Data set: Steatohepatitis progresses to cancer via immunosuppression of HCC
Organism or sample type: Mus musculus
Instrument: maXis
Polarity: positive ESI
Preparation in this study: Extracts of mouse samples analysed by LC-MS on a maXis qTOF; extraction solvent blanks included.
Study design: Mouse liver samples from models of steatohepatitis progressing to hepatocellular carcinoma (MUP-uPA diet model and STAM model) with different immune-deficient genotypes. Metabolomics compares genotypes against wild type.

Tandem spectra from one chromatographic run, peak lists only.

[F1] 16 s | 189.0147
84.9603 10
87.0544 14
97.9843 12
101.9776 10
114.8904 12
122.9241 23
130.0797 12
132.1058 12
142.0207 11
142.0401 15
143.9969 16
145.0085 8
148.0136 11
160.0457 29
161.0422 11
162.0007 12
162.0312 48
170.1297 8
173.0924 11
186.0050 9
186.0451 12
189.0158 100

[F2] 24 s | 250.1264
103.0402 12
115.0407 11
118.0868 21
119.0817 12
126.0527 26
132.0023 12
132.0981 25
134.0360 14
136.0622 100
137.0673 12
138.0538 66
144.0717 13
168.0286 15
168.0683 18
168.0992 26
186.0761 25
198.1050 14
204.0870 76
204.1241 39
220.9911 18
232.1097 61
237.0749 14

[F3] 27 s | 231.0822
86.0981 11
98.9749 9
101.0049 8
110.0748 14
116.0689 12
131.9194 7
132.0995 66
158.0085 7
167.9736 10
169.0623 8
172.0023 12
180.9972 13
183.9687 10
186.0120 17
197.0647 7
204.9961 8
212.1139 7
223.0425 16
231.0812 100

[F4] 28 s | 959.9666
189.1271 12
250.0525 8
272.1048 12
332.8696 10
364.0827 9
394.0251 9
411.0887 10
417.9761 8
428.9018 9
451.0839 9
474.7037 12
515.7219 10
529.8109 10
531.6135 10
611.1617 8
653.0956 16
658.1269 11
726.0852 9
730.9544 16
749.0067 11
811.0914 9
959.9543 100

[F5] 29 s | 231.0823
86.0956 7
101.0029 6
105.0682 10
127.0856 6
128.0683 8
132.1013 22
141.9562 6
158.0124 9
161.0076 9
205.0020 5
212.0892 7
213.1096 16
214.0952 7
231.0844 100

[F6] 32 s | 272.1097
111.0780 11
159.0716 7
166.0184 11
172.0622 11
188.1448 10
188.9648 10
189.1600 11
202.0469 12
205.0704 12
224.9149 9
225.2145 10
227.0932 11
231.0512 6
251.9951 10
253.1417 9
257.1028 9
270.2703 6
272.1060 100

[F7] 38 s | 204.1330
84.0790 9
98.9721 7
99.0417 7
116.9859 7
117.0526 8
126.0624 9
134.0825 3
135.0006 6
138.0541 17
144.0547 5
152.9505 5
158.0041 10
158.1278 20
162.0589 6
168.0657 5
174.1089 7
175.0254 5
181.0070 9
191.0221 5
193.0421 5
204.1328 100

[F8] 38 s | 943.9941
177.0665 9
348.9726 9
365.1168 11
380.1281 13
411.7831 11
423.9123 8
465.0921 12
465.4944 8
508.1321 8
537.7899 9
599.9412 8
621.4717 12
631.9014 11
648.0002 14
668.0077 8
672.9313 8
682.5963 11
697.5897 8
726.5394 11
778.9431 10
781.9803 9
943.9874 100

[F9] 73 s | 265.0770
103.0010 9
117.0549 9
120.0796 6
121.0673 9
135.0277 12
136.0474 7
138.0579 7
149.0099 7
149.0276 8
152.0556 100
166.0824 15
167.0903 8
174.0348 9
185.1378 8
203.0455 7
221.2023 10
224.9377 6
237.2203 8
247.1297 6
254.0628 12
263.1537 6
265.0768 10

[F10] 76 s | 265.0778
100.0771 4
103.0421 6
112.9233 7
122.1082 10
135.1176 5
149.0364 8
150.0708 4
152.0191 7
152.0546 100
152.1194 7
153.0422 7
164.9774 5
166.0851 20
202.0130 6
202.0871 8
234.1489 10
238.9173 7
245.2239 5
246.1281 5
247.2408 6
248.0613 10
265.0768 11

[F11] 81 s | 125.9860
84.9598 100
85.0484 4
102.9710 19
117.0114 6
120.9643 6
125.9852 9

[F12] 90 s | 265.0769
86.0981 8
110.0701 8
111.1126 6
122.0621 8
130.1032 9
133.0512 13
135.0291 8
138.0521 7
149.0332 14
150.0770 23
152.0536 15
152.1380 8
162.0755 7
182.0229 9
183.0410 7
183.0744 9
204.0847 8
218.0437 9
228.9571 8
230.0687 7
263.2551 12
265.0751 100

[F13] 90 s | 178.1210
84.0826 5
100.9318 4
104.0330 8
118.0881 6
119.0490 5
130.9960 5
143.9631 7
149.0104 4
155.1063 4
158.0358 6
166.9823 6
167.0193 6
168.0459 12
178.1199 100

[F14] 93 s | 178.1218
84.0855 6
86.0969 13
97.9906 6
104.0479 3
119.0539 13
130.0833 6
131.0013 9
132.0843 7
132.1250 4
149.0146 6
149.9940 5
150.0140 5
155.9743 7
178.1187 100

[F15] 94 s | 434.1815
108.0841 19
121.0654 18
127.0449 19
129.0138 22
129.0566 23
138.1031 21
169.0961 100
189.1255 21
201.0690 45
215.0830 24
272.1070 56
294.1257 19
304.0459 25
311.1034 19
323.1542 27
333.1474 20
353.1774 23
374.1654 27
392.1790 71
417.1194 20
417.1587 25
432.2272 20

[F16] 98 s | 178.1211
82.0676 3
86.0998 3
91.0524 5
112.9910 5
116.9848 5
118.9911 4
119.0493 15
128.9511 4
130.0499 7
130.0800 4
130.9620 4
132.9944 5
147.1146 4
149.0240 5
150.0556 3
150.8421 2
156.0800 4
158.9723 3
167.0435 5
172.0251 3
175.0509 5
178.1201 100

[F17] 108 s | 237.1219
84.0818 16
88.0406 27
112.0756 11
115.0879 11
120.0791 96
124.0736 13
129.0999 33
140.9896 17
149.0558 17
158.0992 17
163.0574 13
166.0866 100
175.1073 13
176.1178 15
177.0077 18
186.1131 17
190.0466 17
203.0576 12
204.1304 12
218.1132 14
220.1299 36
237.1258 68

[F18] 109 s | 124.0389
96.0455 7
124.0389 100

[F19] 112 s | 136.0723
115.0498 7
116.9687 6
124.0338 7
124.0513 6
136.0731 100

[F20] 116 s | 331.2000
86.0925 12
116.0672 12
123.0389 14
129.1031 17
132.1033 19
138.0522 15
153.1073 12
171.0928 15
171.1109 13
173.0940 14
199.1080 29
201.0883 13
215.1376 19
217.1167 32
221.0880 31
223.1022 18
229.1542 100
247.0545 14
270.1248 12
312.1796 19
329.6685 17
331.2011 20

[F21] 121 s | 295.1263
84.0783 16
86.0980 51
120.0389 14
120.0823 81
127.0828 13
131.0721 14
132.1028 16
136.0753 44
143.1759 14
150.0753 100
151.0859 16
157.1333 16
166.0861 44
167.0891 18
171.1082 19
181.2316 14
187.1408 22
216.1246 14
245.0365 21
257.2602 14
258.9596 13
293.1862 21

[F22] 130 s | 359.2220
85.0293 49
86.0970 100
95.0851 49
116.0709 69
129.1030 51
130.0648 50
132.1009 84
144.1013 98
183.1069 70
185.0918 72
187.1454 91
189.1168 58
201.1190 64
213.0955 57
236.0167 60
240.1260 56
266.2299 50
267.1288 57
285.1860 50
309.0679 56
328.1512 69
342.2023 76

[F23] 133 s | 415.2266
86.0976 12
124.0388 15
139.1121 9
154.0898 10
171.1113 15
186.0896 9
193.2269 10
199.0662 11
224.1457 9
228.1338 14
231.1715 23
243.1758 10
247.1248 10
267.1087 10
286.1301 11
300.1512 9
356.1180 9
356.1709 12
359.1639 9
413.2327 21
413.2494 24
415.2318 100

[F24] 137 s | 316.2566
86.0984 12
110.0750 6
116.1055 32
120.0848 7
120.8842 6
123.0473 8
129.1055 8
133.1325 37
156.1378 21
175.0724 8
184.1307 12
189.0941 8
223.0825 8
270.1115 7
271.0605 7
279.1568 6
281.1138 6
297.1092 6
299.0969 6
299.1278 11
310.1928 6
316.2586 100

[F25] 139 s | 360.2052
116.0696 41
120.0797 55
129.1020 34
132.0998 58
159.0336 32
160.0755 34
187.1467 38
200.0746 54
201.1225 49
217.0970 32
217.1309 32
221.1330 36
229.1151 100
230.1259 28
242.1249 33
243.1288 38
247.1145 38
249.1245 32
249.1574 31
263.1202 36
268.1359 28
282.1877 34

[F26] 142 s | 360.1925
86.0976 41
120.0819 18
139.1145 11
143.1183 13
151.0733 11
159.0878 15
159.8616 12
191.1254 14
199.8999 19
201.1230 18
219.1079 20
221.1254 24
222.1321 13
245.1330 19
247.1181 53
259.1397 13
263.1361 18
305.8354 16
317.1430 12
358.1586 16
358.1971 48
360.1945 100

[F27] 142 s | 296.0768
86.0958 23
86.9911 25
88.0355 16
121.0633 16
122.0300 18
126.0230 76
133.1025 24
136.0768 18
182.1672 18
188.0666 23
212.0040 100
213.1260 18
223.0257 19
241.0344 18
243.7945 20
249.0576 21
267.0605 22
269.0286 16
271.1155 17
278.1387 17
290.8976 20
296.0790 34

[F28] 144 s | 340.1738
84.0803 8
85.0296 13
102.0934 8
120.0716 10
129.1012 12
133.0623 13
144.1009 14
163.0923 8
201.0583 8
208.0631 13
215.1089 13
235.1077 9
236.1214 8
281.0996 9
293.1411 12
297.1184 9
321.0862 8
323.2129 8
324.2346 8
338.1402 9
338.1633 10
340.1744 100

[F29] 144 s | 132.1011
86.0958 90
98.0212 15
113.0766 6
132.0997 100

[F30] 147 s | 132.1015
86.0978 100
132.1011 31
